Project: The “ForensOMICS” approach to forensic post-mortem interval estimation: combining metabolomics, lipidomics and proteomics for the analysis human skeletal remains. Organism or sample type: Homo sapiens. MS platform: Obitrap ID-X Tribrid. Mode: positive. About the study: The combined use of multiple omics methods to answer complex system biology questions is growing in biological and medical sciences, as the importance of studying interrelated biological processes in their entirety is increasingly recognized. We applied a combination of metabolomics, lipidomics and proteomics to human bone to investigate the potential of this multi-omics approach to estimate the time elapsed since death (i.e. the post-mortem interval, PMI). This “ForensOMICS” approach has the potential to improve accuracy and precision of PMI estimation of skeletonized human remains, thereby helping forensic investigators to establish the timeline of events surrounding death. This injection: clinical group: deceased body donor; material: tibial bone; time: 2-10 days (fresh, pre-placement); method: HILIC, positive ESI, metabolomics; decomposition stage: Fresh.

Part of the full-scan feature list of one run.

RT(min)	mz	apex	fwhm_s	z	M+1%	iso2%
7.28	790.5548	5.8e4	4	-	-	-
7.29	150.0768	3.0e5	5	-	-	-
7.31	173.4599	2.3e5	3	-	-	-
7.31	220.0960	7.8e4	6	-	-	-
7.32	173.4612	3.1e5	4	-	-	-
7.32	572.2309	2.8e5	4	-	-	-
7.32	270.1915	1.9e5	4	-	-	-
7.32	603.1606	9.0e4	4	-	-	-
7.32	594.2132	6.8e4	3	-	-	-
7.32	496.2502	6.4e4	5	-	-	-
7.32	287.1339	6.2e4	6	-	-	-
7.34	595.3071	1.2e5	5	1	34	-
7.35	573.2339	6.3e4	5	-	-	-
7.36	141.0766	3.2e5	5	-	-	-
7.37	173.1027	9.1e4	6	-	-	-
7.37	424.2183	7.0e4	6	-	-	-
7.38	115.0861	1.8e5	4	-	-	-
7.38	186.9803	1.2e5	29	-	-	-
7.38	173.4599	1.1e5	5	-	-	-
7.38	143.9584	1.1e5	45	-	-	-
7.38	885.4471	8.0e4	4	1	51	-
7.38	443.2242	7.5e4	7	-	-	-
7.39	184.9849	2.7e5	38	-	-	-
7.39	192.0873	1.7e5	5	-	-	-
7.39	139.9873	1.4e5	47	-	-	-
7.39	372.2587	1.0e5	13	-	-	-
7.39	366.2019	9.6e4	5	-	-	-
7.39	328.2319	9.5e4	18	-	-	-
7.39	284.2058	9.1e4	13	-	-	-
7.39	416.2846	8.6e4	9	-	-	-
7.39	460.3107	8.6e4	9	-	-	-
7.39	587.7372	8.0e4	15	-	-	-
7.39	313.1496	7.8e4	8	-	-	-
7.39	141.9828	6.6e4	18	-	-	-
7.40	112.0865	1.1e5	5	-	-	-
7.40	140.9952	1.1e5	15	-	-	-
7.40	638.6980	6.8e4	27	-	-	-
7.41	136.0864	2.2e5	5	-	-	-
7.41	453.2147	6.8e4	4	-	-	-
7.41	155.0940	6.5e4	3	-	-	-
